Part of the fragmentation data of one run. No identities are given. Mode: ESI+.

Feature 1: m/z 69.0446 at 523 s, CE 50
69.0447 999
56.7390 90
61.7330 85

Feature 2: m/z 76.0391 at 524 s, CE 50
76.0393 999
41.8091 895
46.0450 847

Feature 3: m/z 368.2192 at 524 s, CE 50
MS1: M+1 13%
126.4602 999
82.2249 984
167.0217 877
121.9280 839
53.5714 826

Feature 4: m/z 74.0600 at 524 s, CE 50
46.0651 999

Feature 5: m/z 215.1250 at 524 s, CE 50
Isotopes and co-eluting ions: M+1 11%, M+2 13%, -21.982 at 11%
103.4253 999
62.6830 937
117.1627 916
50.2218 907

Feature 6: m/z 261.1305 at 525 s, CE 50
86.0963 999
84.0442 753
261.1317 483
132.1018 288
100.0385 98

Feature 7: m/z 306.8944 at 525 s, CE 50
261.1383 999
90.9766 683
133.8048 586
123.4651 581
129.3072 561
92.0007 548
63.2708 523

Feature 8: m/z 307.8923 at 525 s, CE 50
90.9768 999
256.4967 828
103.0220 811
87.7913 773

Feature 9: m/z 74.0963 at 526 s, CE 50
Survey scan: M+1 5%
74.0964 999
46.0651 115

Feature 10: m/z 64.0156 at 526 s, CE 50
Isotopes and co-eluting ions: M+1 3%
46.4678 999

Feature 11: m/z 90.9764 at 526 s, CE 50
47.3332 999
69.7441 799
57.4261 792

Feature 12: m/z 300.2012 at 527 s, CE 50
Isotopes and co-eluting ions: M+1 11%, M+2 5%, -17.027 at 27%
286.6759 999
169.2411 809
72.6716 800
82.8684 786
94.2718 775

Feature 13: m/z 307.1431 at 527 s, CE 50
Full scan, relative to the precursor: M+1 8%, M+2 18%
261.1379 999
51.0601 664
81.9269 581
132.0320 532
65.9610 511

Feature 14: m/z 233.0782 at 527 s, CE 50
96.9219 999
133.1835 662
195.2329 644
60.2080 621
97.1533 619
189.4819 582

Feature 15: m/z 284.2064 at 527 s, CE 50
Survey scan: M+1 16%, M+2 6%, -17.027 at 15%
53.9446 999
94.8599 944
195.1078 843
230.0738 788

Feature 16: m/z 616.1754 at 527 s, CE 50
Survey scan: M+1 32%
616.1748 999
557.1641 781
498.1504 771
497.1419 534
483.1282 158
482.1175 69
255.7441 42

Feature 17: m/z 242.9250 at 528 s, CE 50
181.8802 999
147.1702 995
237.8669 924
132.0827 903
174.1571 883
75.9640 880
160.9654 866
207.0644 839
156.1689 831
109.8970 818
82.0588 810
225.2171 800
56.0163 798
141.9320 790
117.0396 783
183.1485 769
56.9470 767
133.8311 764
50.9211 761
75.0025 760
123.1209 755
103.9717 733

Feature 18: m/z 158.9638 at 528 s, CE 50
72.0808 999
44.0495 724
55.2061 539
79.9299 525
42.8568 500
51.5911 489

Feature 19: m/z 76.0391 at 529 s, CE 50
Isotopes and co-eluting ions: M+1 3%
76.0394 999
45.4041 774

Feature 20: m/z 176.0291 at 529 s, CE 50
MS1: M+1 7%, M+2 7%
176.0295 999
63.0637 940

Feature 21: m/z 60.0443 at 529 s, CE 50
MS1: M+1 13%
60.0443 999
43.0178 388
42.0338 24
50.0685 13
43.6231 10

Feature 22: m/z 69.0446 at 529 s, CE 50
69.0448 999
48.7751 104
47.0098 93

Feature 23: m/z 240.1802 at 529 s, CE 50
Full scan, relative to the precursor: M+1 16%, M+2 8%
96.3615 999
220.8860 944
50.9060 912
178.1745 835

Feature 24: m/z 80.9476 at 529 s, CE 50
67.2437 999

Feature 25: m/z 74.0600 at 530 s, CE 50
46.0651 999
74.0600 57

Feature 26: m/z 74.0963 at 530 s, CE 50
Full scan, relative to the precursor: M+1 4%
74.0963 999
46.0650 108

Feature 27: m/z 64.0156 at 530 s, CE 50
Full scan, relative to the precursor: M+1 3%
47.1522 999

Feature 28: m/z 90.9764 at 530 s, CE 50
69.2229 999
64.2120 939
86.5914 849
43.0489 835
64.8549 796

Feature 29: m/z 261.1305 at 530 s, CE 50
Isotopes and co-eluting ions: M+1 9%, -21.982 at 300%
261.1316 999
86.0966 855
84.0444 813
132.1005 463
208.8856 414
87.1001 397
59.0804 389
78.9215 367

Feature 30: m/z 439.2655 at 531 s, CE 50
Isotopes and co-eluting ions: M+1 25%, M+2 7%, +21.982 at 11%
356.6441 999
86.0965 981
369.8613 957
53.4211 941
82.3806 919
52.9553 910
64.3638 897
72.6283 886
79.2120 881
161.7786 847
108.3149 752

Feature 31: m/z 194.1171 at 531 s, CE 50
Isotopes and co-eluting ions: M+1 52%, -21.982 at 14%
135.0439 999
194.1175 650
58.0651 285
107.0491 178
176.0706 89

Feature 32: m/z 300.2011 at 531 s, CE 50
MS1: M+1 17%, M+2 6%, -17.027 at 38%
89.6105 999
86.1402 922
134.3315 869
89.0596 824

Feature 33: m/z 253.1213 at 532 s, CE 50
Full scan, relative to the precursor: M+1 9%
253.1222 999
52.0933 259
96.7221 246
171.9268 245
123.7566 243
74.6234 228

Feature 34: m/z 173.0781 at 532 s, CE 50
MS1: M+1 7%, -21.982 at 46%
173.0801 999
42.3204 702
170.4132 653
54.1291 638
47.1327 636
43.0446 623
68.9004 583
57.2156 575
58.3871 571

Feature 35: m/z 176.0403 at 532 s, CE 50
134.0191 999
111.1525 370

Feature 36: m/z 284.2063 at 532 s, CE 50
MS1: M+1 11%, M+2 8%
79.3026 999
69.9439 938
54.3066 921
93.3595 899

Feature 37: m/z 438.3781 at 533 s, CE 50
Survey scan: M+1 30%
176.0412 999
73.0232 920
279.7678 820
435.9440 776
99.8585 729

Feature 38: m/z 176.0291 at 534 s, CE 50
134.0191 999
176.0281 409
86.9933 299
94.9873 243
145.9940 240
43.0649 212

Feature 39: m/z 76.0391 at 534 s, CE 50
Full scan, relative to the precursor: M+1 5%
67.1478 999

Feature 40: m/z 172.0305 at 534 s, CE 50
40.9612 999
126.1012 271
47.0384 215
55.0730 202

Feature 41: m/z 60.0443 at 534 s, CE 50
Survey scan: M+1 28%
60.0443 999
43.0178 339
42.0338 24
53.9081 11

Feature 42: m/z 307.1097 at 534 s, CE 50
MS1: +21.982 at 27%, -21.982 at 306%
176.0402 999
134.0190 679
293.9945 372
266.8546 297

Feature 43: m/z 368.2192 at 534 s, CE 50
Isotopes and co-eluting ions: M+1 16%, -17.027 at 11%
81.0556 999
88.6245 769
50.7125 741
172.7455 699

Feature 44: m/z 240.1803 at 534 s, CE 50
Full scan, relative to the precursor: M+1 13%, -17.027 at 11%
155.0389 999
109.7263 974
106.9720 837
156.1247 833

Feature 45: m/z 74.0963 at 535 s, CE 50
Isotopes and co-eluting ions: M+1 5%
74.0964 999
46.0651 107

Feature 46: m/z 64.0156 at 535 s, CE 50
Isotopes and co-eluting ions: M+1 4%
42.9178 999
48.9772 909

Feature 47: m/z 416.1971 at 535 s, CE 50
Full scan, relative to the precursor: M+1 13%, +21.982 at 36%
154.0580 999
58.1235 960
50.3797 952
54.4911 899
127.2801 858
120.4343 857
77.1866 851
194.5993 828
114.6762 800
67.9116 795
62.1391 791

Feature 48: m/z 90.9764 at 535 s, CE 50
76.5627 999
45.0528 947
77.4510 829
46.0957 811
87.5237 805
49.1257 763
85.7657 749
87.4240 725
76.2225 714
88.0495 675

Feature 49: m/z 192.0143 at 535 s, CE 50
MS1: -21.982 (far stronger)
88.1528 999
94.7227 965

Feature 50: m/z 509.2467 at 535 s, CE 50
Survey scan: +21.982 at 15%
247.1094 999
240.1802 537
421.7741 521
183.8281 520
80.9098 440

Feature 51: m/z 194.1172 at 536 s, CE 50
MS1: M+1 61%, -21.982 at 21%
135.0440 999
194.1170 652
58.0650 353
107.0492 231

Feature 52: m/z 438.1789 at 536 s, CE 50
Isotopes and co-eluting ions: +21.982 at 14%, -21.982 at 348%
176.0406 999
157.1360 337
371.4544 309
142.8504 304
233.0381 300
183.9209 294

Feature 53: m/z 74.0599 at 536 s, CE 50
46.0650 999
74.0601 71

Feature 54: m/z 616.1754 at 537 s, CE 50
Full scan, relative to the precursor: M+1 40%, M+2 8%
616.1761 999
498.1503 817
557.1619 773
497.1413 501
483.1234 100
482.1164 79
496.1263 64
497.2829 63
384.2082 51
468.0992 50
128.8445 50

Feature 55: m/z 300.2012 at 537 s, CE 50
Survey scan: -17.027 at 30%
227.7984 999
96.4911 977
67.3284 951
199.3876 935
73.2636 891
249.8548 799

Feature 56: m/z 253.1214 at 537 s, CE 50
253.1211 999
94.8953 862
128.9511 806
165.0888 771
140.1078 733

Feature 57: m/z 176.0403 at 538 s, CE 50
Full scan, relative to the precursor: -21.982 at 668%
134.0187 999
86.9933 280
98.1340 195
57.9057 191

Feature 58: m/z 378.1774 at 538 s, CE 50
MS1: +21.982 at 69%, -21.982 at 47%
247.1099 999
82.8893 652
144.9918 632
344.7213 632
111.9689 549

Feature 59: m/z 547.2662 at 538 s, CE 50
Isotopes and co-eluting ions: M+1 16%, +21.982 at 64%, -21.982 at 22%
131.8469 999
475.7132 960
117.9446 929
120.9500 912
255.1123 850

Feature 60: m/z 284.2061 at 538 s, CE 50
77.1741 999
88.2003 960
154.3939 954
86.6774 898
62.4081 799

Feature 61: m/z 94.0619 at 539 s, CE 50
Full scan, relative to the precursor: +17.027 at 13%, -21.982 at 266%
47.0532 999
94.0653 187
50.7666 126
46.8205 107
59.0868 103
47.3685 96

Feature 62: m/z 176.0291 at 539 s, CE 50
134.0187 999
86.9930 424
56.0412 179
68.8935 175
72.9617 165

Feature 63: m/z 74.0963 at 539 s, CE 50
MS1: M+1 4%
74.0963 999
46.0650 108

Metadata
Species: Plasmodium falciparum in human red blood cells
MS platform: Thermo Orbitrap Exploris 240
Health: infected
Time: 8 h
Material: red blood cells
Dose: 41 µM
Strain: PfD7-GFP
This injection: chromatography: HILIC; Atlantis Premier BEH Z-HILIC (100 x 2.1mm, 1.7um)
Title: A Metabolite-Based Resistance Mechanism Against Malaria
